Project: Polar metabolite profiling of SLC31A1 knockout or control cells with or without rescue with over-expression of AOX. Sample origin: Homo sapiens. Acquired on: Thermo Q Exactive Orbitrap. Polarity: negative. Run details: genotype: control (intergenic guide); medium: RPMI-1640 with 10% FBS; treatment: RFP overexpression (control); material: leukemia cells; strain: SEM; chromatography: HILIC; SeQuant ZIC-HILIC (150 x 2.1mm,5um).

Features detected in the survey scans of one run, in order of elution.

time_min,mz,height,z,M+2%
10.74,350.042,2.5e5,-,-
10.74,135.045,1.7e5,-,-
10.74,154.995,1.6e5,-,-
10.74,445.063,1.3e5,-,-
10.74,399.058,1.0e5,-,-
10.74,208.047,9.0e4,-,-
10.74,185.082,7.9e4,-,-
10.74,102.020,6.9e4,-,-
10.74,228.984,6.9e4,-,-
10.74,74.991,6.3e4,-,-
10.77,128.035,1.2e6,-,-
10.77,505.989,8.0e5,1,-
10.77,134.988,5.5e5,-,-
10.77,135.072,4.4e5,-,-
10.77,78.959,2.7e5,-,-
10.77,282.021,2.4e5,2,-
10.77,118.030,1.2e5,-,-
10.77,129.092,1.2e5,-,-
10.77,578.960,8.9e4,-,-
10.79,362.042,4.8e5,-,-
10.79,134.047,1.7e5,-,-
10.79,189.021,1.6e5,-,-
10.79,439.090,1.3e5,-,-
10.79,263.977,1.0e5,-,-
10.79,87.045,8.9e4,-,-
10.79,213.007,6.6e4,-,-
10.81,439.095,9.3e4,-,-
10.82,380.065,1.1e6,1,-
10.82,197.996,2.1e5,-,-
10.82,176.020,1.8e5,-,-
10.82,73.029,1.6e5,-,-
10.82,317.016,1.6e5,1,-
10.82,104.035,1.5e5,-,-
10.82,143.072,1.2e5,-,-
10.82,229.036,1.2e5,-,-
10.82,611.021,1.0e5,-,-
10.82,120.999,9.7e4,-,-
10.82,735.984,9.7e4,-,-
10.82,130.015,8.2e4,-,-
10.82,807.002,6.9e4,-,-
10.82,359.990,6.5e4,-,-
10.82,169.008,6.3e4,-,-
10.82,264.475,6.3e4,-,-
10.84,323.029,2.4e5,-,-
10.84,527.958,2.2e5,1,19
10.84,263.476,3.5e5,-,-
10.84,405.001,2.0e5,1,-
10.84,249.026,1.4e5,-,-
10.84,138.986,7.8e4,-,-
10.84,439.074,7.8e4,-,-
10.84,230.025,7.0e4,-,-
10.87,134.985,9.3e4,-,-
10.89,403.999,6.1e5,-,-
10.90,96.970,1.5e6,-,-
10.90,309.047,9.2e5,1,-
10.90,461.058,5.7e5,1,-
10.90,379.069,2.9e5,-,-
10.90,175.035,2.8e5,-,-
10.90,197.996,2.2e5,-,-
10.90,248.974,2.1e5,-,-
10.90,633.002,1.6e5,-,-
10.90,169.014,1.5e5,-,-
10.90,179.020,1.2e5,-,-
10.90,289.116,1.1e5,-,-
10.90,135.012,1.0e5,-,-
10.90,355.053,9.8e4,-,-
10.90,135.945,8.6e4,-,-
10.90,380.092,8.6e4,-,-
10.90,287.041,8.3e4,-,-
10.90,263.058,8.2e4,-,-
10.90,509.060,7.4e4,-,-
10.92,539.126,1.1e5,-,-
10.92,89.024,1.0e6,-,-
10.92,275.041,7.1e5,-,-
10.92,132.030,5.9e5,-,-
10.92,362.051,5.7e5,-,-
10.92,483.044,2.1e5,1,-
10.92,254.991,1.6e5,-,-
10.92,329.052,1.5e5,-,-
10.92,286.920,1.4e5,-,-
10.92,221.030,1.3e5,-,-
10.92,135.016,9.9e4,-,-
10.92,185.112,9.7e4,-,-
10.92,426.043,8.8e4,-,-
10.92,152.036,7.7e4,-,-
10.92,185.009,7.4e4,-,-
10.92,219.051,7.3e4,-,-
10.92,481.064,7.1e4,-,-
10.92,123.995,6.7e4,-,-
10.94,431.084,1.7e5,1,-
10.94,570.075,9.4e4,-,-
10.94,227.021,7.4e4,-,-
10.95,175.036,5.2e5,-,-
10.95,281.052,3.0e5,-,-
10.95,241.012,2.6e5,-,-
10.95,172.025,9.1e4,-,-
10.95,377.037,6.8e4,-,-
10.95,204.999,6.5e4,-,-
10.97,479.105,1.8e5,1,-
10.97,319.045,1.2e5,-,-
10.97,154.996,1.0e5,-,-
10.97,120.999,9.9e4,-,-
10.97,153.019,9.1e4,-,-
10.97,128.007,8.3e4,-,-
10.97,268.039,8.2e4,-,-
10.97,276.045,7.6e4,-,-
11.00,197.977,2.9e5,-,-
11.00,299.041,2.6e5,1,-
11.00,357.047,2.5e5,1,-
11.00,505.084,2.5e5,-,-
11.00,135.037,2.4e5,-,-
11.00,201.004,8.8e4,-,-
11.00,116.983,7.7e4,-,-
11.00,230.986,6.3e4,-,-
11.02,263.041,2.9e5,-,-
11.02,117.019,9.3e5,-,-
11.02,451.073,7.9e5,1,-
11.02,135.035,5.3e5,-,-
11.02,433.062,1.8e5,-,-
11.02,417.069,1.7e5,-,-
11.02,139.004,7.4e4,-,-
11.02,127.040,7.2e4,-,-
11.05,201.982,1.7e5,-,-
11.05,557.082,1.5e5,1,-
11.05,201.041,8.7e4,-,-
11.05,168.984,8.1e4,-,-
11.05,142.051,7.4e4,-,-
11.05,506.088,6.5e4,-,-
11.05,135.040,6.4e4,-,-
11.07,303.084,3.9e5,1,-
11.07,197.997,2.4e5,-,-
11.07,134.988,2.3e5,-,-
11.07,154.004,1.7e5,-,-
11.07,146.025,1.3e5,-,-
11.07,319.068,9.6e4,-,-
11.07,205.036,8.9e4,-,-
11.07,138.986,8.3e4,-,-
11.07,435.115,7.2e4,1,-
11.09,571.078,7.2e4,-,-
11.10,334.011,1.2e6,-,-
11.10,343.031,4.0e5,-,-
11.10,246.991,3.9e5,-,-
11.10,263.022,3.1e5,-,-
11.10,365.018,1.5e5,1,-
11.10,285.073,1.5e5,-,-
11.10,119.003,1.1e5,-,-
11.10,177.041,1.0e5,-,-
11.10,368.978,9.8e4,-,-
11.10,245.994,9.4e4,-,-
11.10,230.986,8.2e4,-,-
11.10,206.031,7.9e4,-,-
11.10,118.964,6.7e4,-,-
11.10,164.035,6.5e4,-,-
11.10,180.989,6.5e4,-,-
11.13,117.019,8.3e5,-,-
11.13,78.959,1.7e5,-,-
11.13,239.004,1.3e5,-,-
11.13,87.045,1.0e5,-,-
11.13,101.061,8.2e4,-,-
11.13,280.961,7.1e4,-,-
11.13,99.020,7.0e4,-,-
11.15,99.009,1.1e6,-,-
11.15,87.009,8.2e5,-,-
11.15,149.009,7.7e5,-,-
11.15,135.025,3.6e5,-,-
11.15,72.993,3.3e5,-,-
11.15,71.014,2.7e5,-,-
11.15,154.003,1.9e5,-,-
11.15,119.035,1.6e5,-,-
11.15,335.063,1.5e5,-,-
11.15,172.958,1.2e5,-,-
11.15,319.012,7.8e4,-,-
11.15,525.053,7.3e4,-,-
11.18,235.046,1.8e5,-,-
11.18,157.087,1.3e5,-,-
11.18,184.986,9.9e4,-,-
11.18,144.030,7.5e4,-,-
11.18,507.100,7.4e4,-,-
11.18,169.008,7.1e4,-,-
11.20,610.037,8.8e4,1,-
11.20,291.017,3.0e5,1,-
11.20,265.057,2.7e5,1,-
11.20,290.021,1.3e5,-,-
11.20,322.045,1.1e5,-,-
11.20,171.067,9.5e4,-,-
11.20,249.062,8.5e4,-,-
11.20,156.031,8.1e4,-,-
11.20,262.026,7.3e4,-,-
11.20,152.036,7.2e4,-,-
11.20,134.047,6.8e4,-,-
11.22,419.085,6.9e4,-,-
11.23,197.977,2.6e5,-,-
11.23,84.009,1.0e5,-,-
11.23,134.025,7.5e4,-,-
11.23,149.046,6.8e4,-,-
11.25,365.037,3.1e5,-,-
11.25,197.996,3.1e5,-,-
11.25,154.996,1.6e5,-,-
11.25,495.044,1.5e5,-,-
11.25,523.074,1.3e5,-,-
